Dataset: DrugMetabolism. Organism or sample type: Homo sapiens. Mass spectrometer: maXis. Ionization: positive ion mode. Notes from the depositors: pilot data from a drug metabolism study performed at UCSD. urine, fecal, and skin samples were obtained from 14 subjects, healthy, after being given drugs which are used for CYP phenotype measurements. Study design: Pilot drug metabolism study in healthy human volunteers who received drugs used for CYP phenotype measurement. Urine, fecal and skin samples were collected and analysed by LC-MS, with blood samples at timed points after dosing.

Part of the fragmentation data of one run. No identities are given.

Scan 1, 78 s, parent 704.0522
BEGIN PEAKS
206.179 41
602.014 112
644.015 1000
645.014 147
END PEAKS

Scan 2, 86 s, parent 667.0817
BEGIN PEAKS
132.989 54
204.941 91
242.914 79
306.941 57
526.736 110
540.038 66
550.766 107
603.941 57
622.034 1000
623.030 57
END PEAKS

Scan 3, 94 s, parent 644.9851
BEGIN PEAKS
134.992 816
324.950 631
360.240 711
530.714 605
580.668 1000
END PEAKS

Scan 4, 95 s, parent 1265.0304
BEGIN PEAKS
176.041 76
593.352 114
644.014 1000
645.006 225
865.628 91
892.609 66
962.662 83
967.952 68
1146.634 63
1191.258 61
END PEAKS

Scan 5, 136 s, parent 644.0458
BEGIN PEAKS
83.022 1000
304.921 685
324.956 971
332.897 772
414.861 800
485.773 914
504.883 743
520.799 772
540.775 1000
564.861 685
END PEAKS

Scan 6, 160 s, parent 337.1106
BEGIN PEAKS
83.020 82
219.074 106
232.934 62
238.877 82
250.942 57
311.920 80
317.126 54
325.020 75
335.245 101
337.108 1000
END PEAKS

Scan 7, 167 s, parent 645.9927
BEGIN PEAKS
83.025 60
196.861 49
252.945 84
366.796 50
521.776 53
521.949 43
626.695 53
643.432 49
643.653 50
644.009 1000
END PEAKS

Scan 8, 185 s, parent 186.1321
BEGIN PEAKS
75.030 199
76.037 91
79.020 77
99.061 118
123.066 88
127.094 154
162.999 86
163.116 1000
163.964 75
186.132 201
END PEAKS

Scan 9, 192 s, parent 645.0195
BEGIN PEAKS
330.840 667
358.904 872
401.830 769
417.813 743
422.872 769
439.036 1000
476.941 795
482.821 717
483.861 667
626.688 743
END PEAKS

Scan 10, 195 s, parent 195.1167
BEGIN PEAKS
84.962 477
136.965 627
139.050 507
153.071 492
154.968 403
159.019 1000
168.908 239
END PEAKS

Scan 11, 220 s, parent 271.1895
BEGIN PEAKS
195.141 94
245.253 52
247.088 44
251.204 42
255.163 138
256.241 37
256.271 55
269.225 55
271.191 1000
END PEAKS

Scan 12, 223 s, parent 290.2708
BEGIN PEAKS
88.079 80
102.056 80
122.079 68
228.234 55
242.250 172
243.263 127
250.918 70
272.256 73
290.272 1000
END PEAKS

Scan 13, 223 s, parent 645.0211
BEGIN PEAKS
215.219 574
253.899 574
308.010 537
346.962 482
506.321 592
538.017 500
562.704 537
576.997 482
581.052 482
645.028 1000
END PEAKS

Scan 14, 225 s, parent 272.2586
BEGIN PEAKS
80.951 74
83.025 60
214.910 57
230.062 91
243.897 59
254.250 1000
255.261 153
268.082 89
270.302 70
272.262 604
END PEAKS

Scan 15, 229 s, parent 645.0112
BEGIN PEAKS
216.923 1000
251.007 650
288.927 700
301.245 900
396.743 850
508.907 900
524.681 700
562.004 675
582.037 775
624.893 800
END PEAKS

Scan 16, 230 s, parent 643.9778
BEGIN PEAKS
118.993 950
230.952 675
356.874 1000
470.807 950
517.695 675
518.841 775
526.832 700
538.697 950
623.067 825
641.309 750
END PEAKS

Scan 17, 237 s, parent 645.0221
BEGIN PEAKS
132.985 1000
353.042 694
366.997 611
441.852 611
490.936 778
524.862 694
567.034 889
576.813 778
595.014 778
596.003 666
END PEAKS

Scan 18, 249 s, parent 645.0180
BEGIN PEAKS
80.955 887
288.922 796
342.793 796
380.933 909
386.248 659
476.737 659
481.728 864
536.691 909
543.402 1000
602.157 750
END PEAKS

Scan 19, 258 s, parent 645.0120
BEGIN PEAKS
99.989 784
197.018 865
315.022 676
329.008 594
354.765 1000
370.880 946
383.846 594
524.966 676
532.960 811
565.067 946
END PEAKS

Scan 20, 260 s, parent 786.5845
BEGIN PEAKS
184.074 1000
185.076 147
272.157 93
360.160 88
402.819 96
452.892 81
633.351 88
763.107 93
764.229 81
768.582 105
END PEAKS

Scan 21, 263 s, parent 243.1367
BEGIN PEAKS
107.972 70
184.034 55
237.024 78
238.964 86
243.136 1000
END PEAKS

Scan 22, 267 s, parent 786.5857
BEGIN PEAKS
124.998 66
178.033 69
184.074 1000
194.923 54
480.758 57
542.625 57
622.653 57
704.938 59
714.962 55
745.797 62
END PEAKS

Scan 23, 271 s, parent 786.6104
BEGIN PEAKS
184.074 1000
185.076 167
186.090 53
270.820 47
294.934 44
599.493 51
660.760 43
668.341 51
742.536 42
786.607 562
END PEAKS

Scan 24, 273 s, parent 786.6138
BEGIN PEAKS
184.074 1000
262.946 52
471.173 44
529.525 59
604.542 56
643.661 62
684.643 52
687.625 54
694.805 48
704.056 56
END PEAKS

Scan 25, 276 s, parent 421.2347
BEGIN PEAKS
117.094 122
203.046 87
221.061 90
232.839 99
241.043 141
242.924 103
277.096 93
321.144 285
347.286 131
421.236 1000
END PEAKS

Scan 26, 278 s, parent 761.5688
BEGIN PEAKS
184.073 1000
218.080 68
242.001 76
268.900 116
288.920 71
328.236 76
465.673 83
595.864 68
696.017 59
758.565 90
END PEAKS

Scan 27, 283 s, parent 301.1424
BEGIN PEAKS
121.956 65
235.966 71
236.921 53
239.876 48
277.176 81
299.182 73
301.144 1000
END PEAKS

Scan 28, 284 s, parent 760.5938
BEGIN PEAKS
125.000 60
140.981 62
184.074 1000
185.078 127
283.836 71
481.885 52
567.429 60
577.709 52
662.184 54
681.964 56
END PEAKS

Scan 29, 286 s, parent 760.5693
BEGIN PEAKS
125.001 41
136.048 43
184.074 1000
185.077 155
753.458 42
757.629 46
END PEAKS

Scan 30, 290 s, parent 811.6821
BEGIN PEAKS
125.000 153
146.980 87
184.074 1000
185.075 89
709.604 89
749.500 191
808.578 470
808.645 188
809.579 183
811.671 94
END PEAKS
